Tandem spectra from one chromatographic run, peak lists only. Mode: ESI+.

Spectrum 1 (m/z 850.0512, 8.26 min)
101.066   14;
179.003   10;
208.963   13;
286.137   11;
340.923   15;
411.926   13;
441.996   12;
452.176   12;
484.990   12;
655.965   11;
808.010   100;
809.002   18;
809.973   15;
850.045   44

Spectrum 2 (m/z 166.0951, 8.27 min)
124.082   100;
148.955   41

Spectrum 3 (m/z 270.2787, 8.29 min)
234.220   11;
270.278   100

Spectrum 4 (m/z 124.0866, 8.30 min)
98.924   9;
124.087   100

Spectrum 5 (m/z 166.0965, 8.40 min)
107.058   14;
120.074   11;
124.072   13;
124.089   17;
149.058   9;
166.094   100

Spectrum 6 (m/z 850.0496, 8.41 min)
210.918   24;
228.921   28;
291.261   24;
321.927   25;
375.067   28;
451.951   33;
471.963   24;
638.924   23;
675.988   45;
678.947   28;
680.831   23;
807.659   24;
807.991   100;
809.004   47

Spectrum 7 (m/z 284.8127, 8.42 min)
107.968   55;
135.114   100;
149.084   93;
150.131   60;
253.910   86;
261.892   100;
283.114   90

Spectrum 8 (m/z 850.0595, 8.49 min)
133.079   10;
265.018   10;
303.168   9;
339.950   12;
451.944   12;
487.692   9;
511.816   10;
533.059   10;
675.976   17;
807.989   100;
808.969   18;
809.010   34;
810.015   25;
850.047   31

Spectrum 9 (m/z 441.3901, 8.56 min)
91.054   54;
107.970   43;
116.066   49;
166.991   40;
234.228   22;
282.831   27;
347.745   18;
377.391   34;
403.255   50;
405.377   100;
423.405   38

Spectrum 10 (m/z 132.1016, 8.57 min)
86.096   15;
121.969   8;
122.972   8;
132.100   100

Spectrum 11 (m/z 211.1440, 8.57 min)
183.159   17;
184.153   19;
211.141   100

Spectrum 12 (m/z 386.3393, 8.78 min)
115.087   15;
190.881   23;
190.901   28;
219.113   14;
223.044   10;
256.115   15;
284.784   13;
338.332   16;
386.345   100

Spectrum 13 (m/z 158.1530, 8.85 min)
82.515   100

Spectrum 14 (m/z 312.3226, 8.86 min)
87.043   18;
133.088   100;
210.130   92;
272.277   39;
310.794   84

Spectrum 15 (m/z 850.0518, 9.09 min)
229.927   17;
234.110   11;
237.221   16;
291.213   14;
313.945   13;
365.171   11;
583.972   11;
656.316   12;
663.406   12;
685.436   30;
686.432   12;
808.007   100;
809.021   19;
846.537   11

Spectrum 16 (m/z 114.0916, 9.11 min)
84.809   12;
102.517   4;
114.092   100

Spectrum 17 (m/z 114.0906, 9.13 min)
113.068   12;
113.272   4;
114.064   17;
114.091   100

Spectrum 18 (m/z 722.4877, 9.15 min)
327.070   13;
383.124   14;
439.210   19;
440.213   16;
495.266   33;
551.323   52;
552.337   22;
553.333   16;
607.354   26;
607.403   24;
663.457   100;
664.458   50;
665.464   13;
685.438   27

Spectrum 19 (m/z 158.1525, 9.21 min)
158.113   16;
158.155   100

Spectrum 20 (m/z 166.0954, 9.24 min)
124.090   16;
166.099   100

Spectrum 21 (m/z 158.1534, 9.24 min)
99.042   17;
114.093   9;
117.960   15;
158.157   100

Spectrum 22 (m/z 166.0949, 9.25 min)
80.946   6;
120.081   13;
124.054   11;
124.085   11;
139.120   10;
148.076   16;
149.061   12;
149.095   6;
166.098   100

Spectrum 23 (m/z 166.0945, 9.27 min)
79.625   6;
120.077   13;
124.083   16;
166.097   100

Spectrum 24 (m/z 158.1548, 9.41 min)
133.979   21;
158.156   100

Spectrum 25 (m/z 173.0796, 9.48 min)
149.944   100

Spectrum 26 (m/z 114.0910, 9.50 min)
96.080   14;
114.091   100

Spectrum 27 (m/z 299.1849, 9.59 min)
261.807   6;
279.233   25;
299.187   100

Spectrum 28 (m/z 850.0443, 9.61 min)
150.933   17;
203.132   21;
248.917   22;
257.185   15;
299.058   21;
305.091   17;
355.065   16;
471.128   14;
471.951   15;
489.417   15;
675.981   23;
807.937   28;
808.007   100;
808.980   31

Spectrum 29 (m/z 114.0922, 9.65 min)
113.035   11;
114.092   100

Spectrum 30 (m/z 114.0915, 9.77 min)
96.073   13;
114.093   100

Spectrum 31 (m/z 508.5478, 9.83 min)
85.102   5;
172.167   4;
173.106   5;
239.144   3;
253.255   3;
254.245   3;
256.263   10;
284.282   5;
311.989   3;
323.962   3;
328.838   3;
449.425   3;
471.116   3;
508.542   100

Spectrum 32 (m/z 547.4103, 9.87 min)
113.126   14;
120.064   11;
166.108   8;
193.011   61;
194.008   8;
209.082   8;
305.136   100;
306.146   24;
323.144   16;
323.206   10;
324.139   9;
435.190   8;
435.285   9;
547.412   12

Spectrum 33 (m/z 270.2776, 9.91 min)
268.806   5;
269.100   11;
270.071   5;
270.245   17;
270.280   100

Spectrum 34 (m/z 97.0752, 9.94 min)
97.076   100;
97.450   7

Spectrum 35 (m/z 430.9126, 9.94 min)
226.951   100;
227.950   23;
243.121   17;
262.917   19;
269.060   16;
288.985   11;
294.944   14;
304.845   11;
350.124   16;
351.117   16;
362.927   18;
383.823   15;
390.127   13;
391.147   11

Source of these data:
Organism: Staphylococcus epidermidis
Mass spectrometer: maXis
Extract: methanol
Material: bacterial culture supernatant extract
Medium: Tryptic Soy Broth
Setting: healthy human skin isolate
Data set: Staphylococcus healthy skin isolates
